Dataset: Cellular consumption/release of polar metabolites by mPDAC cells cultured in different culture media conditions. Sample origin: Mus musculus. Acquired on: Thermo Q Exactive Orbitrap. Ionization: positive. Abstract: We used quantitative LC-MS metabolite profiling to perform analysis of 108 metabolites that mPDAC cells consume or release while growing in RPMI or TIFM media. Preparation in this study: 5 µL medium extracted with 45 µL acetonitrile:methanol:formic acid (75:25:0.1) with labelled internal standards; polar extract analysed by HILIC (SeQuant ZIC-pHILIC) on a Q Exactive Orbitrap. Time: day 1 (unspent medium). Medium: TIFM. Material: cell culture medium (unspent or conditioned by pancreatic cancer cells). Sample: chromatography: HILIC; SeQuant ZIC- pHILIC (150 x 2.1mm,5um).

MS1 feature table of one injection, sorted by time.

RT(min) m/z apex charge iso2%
11.16 422.980 8.4e4 - -
11.16 158.101 8.2e4 - -
11.16 202.108 6.6e4 - -
11.16 101.116 6.2e4 - -
11.16 252.145 6.1e4 - -
11.18 230.043 7.4e4 - -
11.18 250.989 6.7e4 - -
11.18 215.095 6.3e4 - -
11.18 262.104 6.0e4 - -
11.20 391.285 1.7e5 1 -
11.20 299.971 1.6e5 - -
11.20 360.180 5.1e4 - -
11.22 379.937 1.6e5 - -
11.22 481.886 8.9e4 - -
11.22 261.986 8.7e4 - -
11.22 479.922 6.4e4 - -
11.22 401.919 6.2e4 - -
11.24 248.054 4.4e5 - -
11.24 213.016 1.4e5 - -
11.24 132.072 1.0e5 - -
11.24 457.940 6.9e4 - -
11.24 502.946 6.1e4 - -
11.24 176.962 5.1e4 - -
11.24 97.029 5.1e4 - -
11.24 283.166 3.9e4 - -
11.26 324.060 4.2e5 - -
11.26 104.104 3.9e5 - -
11.26 459.904 2.1e5 - -
11.26 159.504 7.5e4 - -
11.26 254.043 4.7e4 - -
11.26 647.460 4.3e4 - -
11.26 655.858 4.1e4 - -
11.28 557.881 5.9e4 - -
11.28 402.057 5.7e4 - -
11.30 416.861 2.6e5 - -
11.30 336.895 2.2e5 - -
11.30 438.843 2.1e5 - -
11.30 433.888 2.0e5 - -
11.30 400.902 5.5e4 - -
11.30 260.161 4.2e4 - -
11.30 211.170 3.9e4 - -
11.30 865.308 3.8e4 - -
11.32 353.922 1.6e5 - -
11.32 531.866 1.1e5 - -
11.32 132.082 8.4e4 - -
11.32 414.885 8.2e4 - -
11.32 629.841 6.4e4 - -
11.32 536.821 5.6e4 - -
11.32 229.095 5.6e4 - -
11.32 232.095 5.3e4 - -
11.32 557.861 4.7e4 - -
11.32 256.929 4.6e4 - -
11.32 171.139 3.8e4 - -
11.32 727.818 3.8e4 - -
11.34 230.099 1.0e6 - -
11.34 104.105 1.6e5 - -
11.34 436.880 6.8e4 - -
11.34 414.898 4.1e4 - -
11.34 214.181 3.8e4 - -
11.36 358.877 1.6e5 - -
11.36 239.150 4.0e4 - -
11.36 534.858 3.8e4 - -
11.38 218.126 5.3e4 - -
11.38 460.825 4.6e4 - -
11.38 634.797 3.9e4 - -
11.40 252.081 9.4e4 - -
11.40 94.053 3.9e4 - -
11.42 122.071 4.8e5 - -
11.42 278.064 3.7e5 1 -
11.42 338.903 7.1e4 - -
11.42 132.072 7.1e4 - -
11.42 194.129 4.0e4 - -
11.42 154.123 4.0e4 - -
11.42 204.046 3.8e4 - -
11.44 278.911 4.4e4 - -
11.44 408.369 3.9e4 - -
11.46 174.113 5.6e5 2 -
11.46 283.020 3.2e5 - -
11.46 259.114 4.9e4 - -
11.46 159.508 4.3e4 - -
11.48 122.071 4.6e5 - -
11.48 380.859 1.1e5 - -
11.48 300.193 5.4e4 - -
11.48 225.017 4.8e4 - -
11.48 402.979 4.8e4 - -
11.50 261.038 5.4e5 1 -
11.50 243.027 3.6e5 - -
11.50 335.010 4.9e4 - -
11.50 423.997 4.7e4 - -
11.50 369.130 4.4e4 - -
11.50 200.103 4.1e4 - -
11.50 458.862 3.8e4 - -
11.50 135.077 3.8e4 - -
11.52 478.837 9.4e4 - -
11.52 273.038 6.9e4 - -
11.52 260.054 4.0e4 - -
11.52 150.056 3.8e4 - -
11.54 198.098 2.4e5 - -
11.54 185.069 1.2e5 - -
11.54 219.006 9.9e4 - -
11.54 673.299 6.7e4 - -
11.54 308.075 6.3e4 - -
11.54 309.016 5.2e4 - -
11.56 313.031 8.2e4 - -
11.58 244.080 5.0e5 1 -
11.58 203.053 4.6e5 1 -
11.58 272.126 3.1e5 - -
11.58 386.994 6.6e4 - -
11.58 82.048 4.3e4 - -
11.60 276.075 4.4e4 - -
11.62 564.799 4.0e4 - -
11.62 246.207 3.9e4 - -
11.64 255.131 6.2e4 - -
11.64 222.118 6.0e4 - -
11.66 134.118 6.9e5 1 -
11.66 138.059 3.0e5 - -
11.66 140.156 2.9e5 - -
11.66 240.926 1.2e5 - -
11.68 257.108 8.3e4 - -
11.68 212.087 6.4e4 - -
11.68 259.191 5.7e4 - -
11.68 431.067 4.5e4 - -
11.70 680.480 5.0e4 - -
11.70 419.317 3.7e4 - -
11.70 341.919 3.7e4 - -
11.72 142.948 2.4e5 - -
11.72 484.118 1.3e5 - -
11.72 262.908 1.3e5 - -
11.72 584.090 1.1e5 - -
11.72 183.975 1.1e5 - -
11.72 599.141 7.4e4 - -
11.72 132.082 4.8e4 - -
11.72 158.118 4.2e4 - -
11.72 187.145 3.9e4 - -
11.74 183.171 8.3e4 - -
11.76 300.892 7.4e4 - -
11.76 220.926 7.3e4 - -
11.78 301.164 2.9e5 - -
11.78 380.895 4.3e4 - -
11.80 398.070 5.1e4 - -
11.82 291.131 2.2e5 1 -
11.82 333.087 4.1e4 - -
11.84 331.155 8.9e4 - -
11.84 353.137 5.4e4 - -
11.84 157.074 5.1e4 - -
11.84 673.800 4.5e4 - -
11.86 364.066 2.3e5 1 -
11.86 349.213 6.6e4 - -
11.86 239.150 4.4e4 - -
11.86 275.278 3.8e4 - -
11.88 608.239 1.7e5 - -
11.88 318.125 8.2e4 - -
11.88 152.057 5.7e4 - -
11.88 340.885 4.7e4 - -
11.90 262.051 1.5e5 - -
11.90 638.184 6.6e4 - -
11.90 159.504 6.2e4 - -
11.90 213.095 6.2e4 - -
11.90 171.138 3.8e4 - -
11.92 449.078 6.7e5 1 10
11.92 177.051 2.0e5 - -
11.92 315.159 1.2e5 - -
11.92 402.979 9.6e4 - -
11.92 262.041 4.5e4 - -
11.92 424.961 4.3e4 - -
11.94 243.027 2.6e5 - -
11.94 203.151 1.5e5 - -
11.94 199.033 1.4e5 - -
11.94 284.054 7.5e4 - -
11.94 434.240 5.6e4 - -
11.94 638.026 5.1e4 - -
11.94 122.028 5.0e4 - -
11.96 225.017 4.0e5 - -
11.96 127.039 1.7e5 - -
11.96 521.068 1.5e5 - -
11.96 687.125 1.3e5 - -
11.96 212.087 7.9e4 - -
11.96 709.107 7.7e4 - -
11.96 337.173 7.0e4 - -
11.96 204.027 4.8e4 - -
11.96 302.064 4.7e4 - -
11.98 283.020 1.1e6 1 -
11.98 261.038 5.8e5 - -
11.98 207.006 1.6e5 - -
11.98 305.002 1.4e5 - -
11.98 298.053 1.3e5 - -
11.98 471.061 8.2e4 - -
11.98 187.001 7.5e4 - -
11.98 565.032 4.9e4 - -
11.98 364.158 4.5e4 - -
11.98 235.081 4.4e4 - -
11.98 298.994 4.3e4 - -
11.98 186.149 4.3e4 - -
11.98 196.081 4.1e4 - -
12.00 211.178 4.3e5 - -
12.00 360.997 1.0e5 - -
12.00 543.051 1.0e5 - -
12.00 388.159 9.3e4 - -
12.00 266.043 6.7e4 - -
12.00 339.015 4.9e4 - -
12.00 339.056 4.5e4 - -
12.00 168.066 4.3e4 - -
12.02 216.688 3.3e5 - -
12.02 216.186 6.2e4 - -
12.02 104.067 5.9e4 - -
12.02 114.092 4.4e4 - -
12.04 277.104 8.2e5 1 -
12.04 287.137 2.2e5 - -
12.04 370.075 1.0e5 - -
12.04 114.070 4.8e4 - -
12.06 300.180 2.0e5 - -
12.06 130.062 5.6e4 - -
12.06 156.102 3.8e4 - -
12.08 251.097 8.2e4 - -
12.10 136.043 1.5e5 - -
12.12 476.190 1.4e5 - -
12.14 106.046 4.7e4 - -
12.14 402.877 4.6e4 - -
12.16 315.199 3.0e5 - -
12.16 228.129 8.6e4 - -
12.16 268.105 4.5e4 - -
12.16 380.895 4.3e4 - -
12.16 404.866 4.1e4 - -
12.16 107.100 3.8e4 - -
12.18 162.097 9.5e5 - -
12.18 316.189 6.3e4 - -
12.18 265.199 3.9e4 - -
12.20 220.926 8.3e4 - -
12.20 114.071 5.6e4 - -
12.20 111.056 3.8e4 - -
12.22 322.911 4.1e4 - -
12.24 105.043 9.6e5 - -
12.24 81.045 6.9e5 - -
12.26 115.064 8.7e4 - -
12.28 157.170 4.5e5 - -
12.28 261.122 4.4e5 - -
12.28 164.930 1.4e5 - -
12.28 318.143 9.9e4 - -
12.28 114.071 5.4e4 - -
12.28 405.201 5.1e4 - -
12.30 147.081 5.3e4 - -
12.30 360.325 3.9e4 - -
12.30 234.134 3.8e4 - -
12.33 300.133 2.9e5 - -
12.33 290.099 6.0e4 - -
12.33 110.072 5.7e4 - -
12.35 137.083 7.4e4 - -
12.35 104.075 6.7e4 - -
12.35 277.096 4.5e4 - -
12.37 212.082 4.8e4 - -
12.41 180.087 8.5e4 - -
12.41 212.165 4.3e4 - -
12.41 216.067 3.7e4 - -
12.43 164.129 7.6e5 1 3
12.43 105.074 3.4e5 - -
12.43 632.224 1.9e5 - -
12.43 315.159 1.5e5 1 -
12.43 275.104 7.2e4 - -
12.43 484.118 6.6e4 - -
12.43 262.051 6.6e4 - -
12.43 213.095 5.5e4 - -
12.43 316.616 4.8e4 - -
12.43 212.954 4.7e4 - -
12.43 335.159 4.1e4 - -
12.45 377.147 6.4e5 - -
12.45 635.143 5.3e5 1 11
12.45 372.191 1.7e5 - -
12.45 212.085 1.2e5 - -
12.45 308.082 9.1e4 2 -
12.45 159.506 5.9e4 - -
12.47 287.137 3.8e5 - -
12.47 317.118 2.6e5 - -
12.47 86.060 2.2e5 - -
12.47 655.210 1.2e5 - -
12.47 250.052 1.0e5 - -
12.47 657.125 1.0e5 1 -
12.47 342.203 7.7e4 - -
12.47 182.082 6.1e4 - -
12.47 269.127 5.9e4 - -
12.47 376.143 5.7e4 - -
12.47 158.174 5.3e4 - -
12.47 70.358 4.7e4 - -
12.47 335.020 4.3e4 - -
12.49 249.156 1.4e5 - -
12.49 679.105 5.3e4 - -
12.49 231.146 5.0e4 - -
12.49 196.081 4.5e4 - -
12.49 114.063 4.2e4 - -
12.49 122.082 3.8e4 - -
12.51 92.071 5.3e4 - -
12.55 128.954 2.6e5 - -
12.55 556.139 4.7e4 - -
12.55 181.140 4.4e4 - -
12.55 161.093 4.1e4 - -
12.57 302.148 9.3e4 - -
12.57 136.049 7.7e4 - -
12.57 114.062 5.9e4 - -
12.57 574.199 4.9e4 - -
12.57 168.947 4.5e4 - -
12.57 144.928 4.2e4 - -
12.59 272.118 1.6e5 - -
12.59 262.125 7.0e4 - -
12.61 400.888 5.3e4 - -
12.61 79.990 4.7e4 - -
12.63 308.092 2.0e5 - -
12.63 257.100 5.1e4 - -
12.63 262.898 4.2e4 - -
12.67 164.921 1.2e5 - -
12.67 711.127 5.4e4 - -
12.71 142.939 2.0e5 - -
12.71 262.889 1.4e5 - -
12.71 252.978 9.6e4 - -
12.73 183.966 1.6e5 - -
12.73 257.933 8.9e4 - -
12.73 137.984 5.6e4 - -
12.75 198.191 5.6e5 - -
12.75 375.980 4.1e4 - -
12.75 173.093 3.9e4 - -
12.77 212.087 1.0e5 - -
12.77 424.003 6.3e4 - -
12.77 296.098 4.7e4 - -
12.77 215.008 4.2e4 - -
12.77 147.029 4.2e4 - -
12.79 193.035 1.3e5 - -
12.79 129.019 7.9e4 - -
12.79 353.998 5.8e4 - -
12.79 216.082 5.3e4 - -
12.79 196.081 5.0e4 - -
12.79 526.980 4.3e4 - -
12.81 297.058 5.0e5 1 14
12.81 221.037 3.0e5 - -
12.81 407.044 2.0e5 - -
12.81 212.106 1.4e5 - -
12.81 334.966 1.4e5 - -
12.81 212.104 1.0e5 - -
12.81 313.035 4.6e4 - -
12.81 252.110 4.1e4 - -
12.83 230.991 3.2e5 - -
12.83 429.026 6.8e4 - -
12.83 429.014 5.5e4 - -
12.83 212.109 4.7e4 - -
12.83 356.948 4.4e4 - -
12.83 408.369 4.1e4 - -
12.83 284.198 4.0e4 - -
12.83 262.064 3.8e4 - -
12.85 234.078 9.4e5 1 -
12.85 236.056 1.5e5 - -
12.85 189.160 1.1e5 - -
12.85 229.200 8.8e4 - -
12.85 253.047 5.8e4 - -
12.85 335.016 5.5e4 - -
12.85 424.012 5.4e4 - -
12.85 250.052 4.9e4 - -
12.85 276.145 4.6e4 - -
12.85 190.958 4.3e4 - -
12.87 407.031 1.0e5 - -
12.87 244.119 7.2e4 - -
12.87 238.200 6.8e4 - -
12.87 753.787 5.5e4 - -
12.87 275.104 5.4e4 - -
12.87 319.039 5.2e4 - -
12.87 299.995 5.1e4 - -
12.87 451.009 4.1e4 - -
12.89 70.065 4.2e5 - -
12.89 256.031 1.2e5 - -
12.89 278.026 7.5e4 - -
12.89 168.077 6.7e4 - -
12.89 200.129 6.6e4 - -
12.89 180.102 6.0e4 - -
12.89 147.081 5.7e4 - -
12.89 166.087 5.1e4 - -
12.89 283.166 4.9e4 - -
12.89 419.316 4.6e4 - -
12.89 138.055 4.6e4 - -
12.89 212.068 3.9e4 - -
12.91 133.092 5.9e5 - -
12.91 236.999 5.9e5 - -
12.91 258.981 1.1e5 - -
12.91 424.029 1.0e5 - -
12.91 145.986 6.9e4 - -
12.91 131.163 5.9e4 - -
12.91 330.203 5.7e4 - -
12.91 258.182 4.5e4 - -
12.91 252.973 4.5e4 - -
12.91 189.149 4.2e4 - -
12.91 292.015 4.1e4 - -
12.91 211.145 4.1e4 - -
12.91 257.223 3.9e4 - -
12.93 138.107 1.1e5 - -
12.93 278.013 7.0e4 - -
12.93 89.071 6.1e4 - -
12.93 103.956 4.6e4 - -
12.93 256.782 4.5e4 - -
12.93 217.119 4.3e4 - -
12.93 192.272 3.9e4 - -
12.95 133.092 8.7e5 - -
12.95 116.067 9.2e4 - -
12.95 180.045 9.1e4 - -
12.95 190.050 6.7e4 - -
12.95 136.062 6.5e4 - -
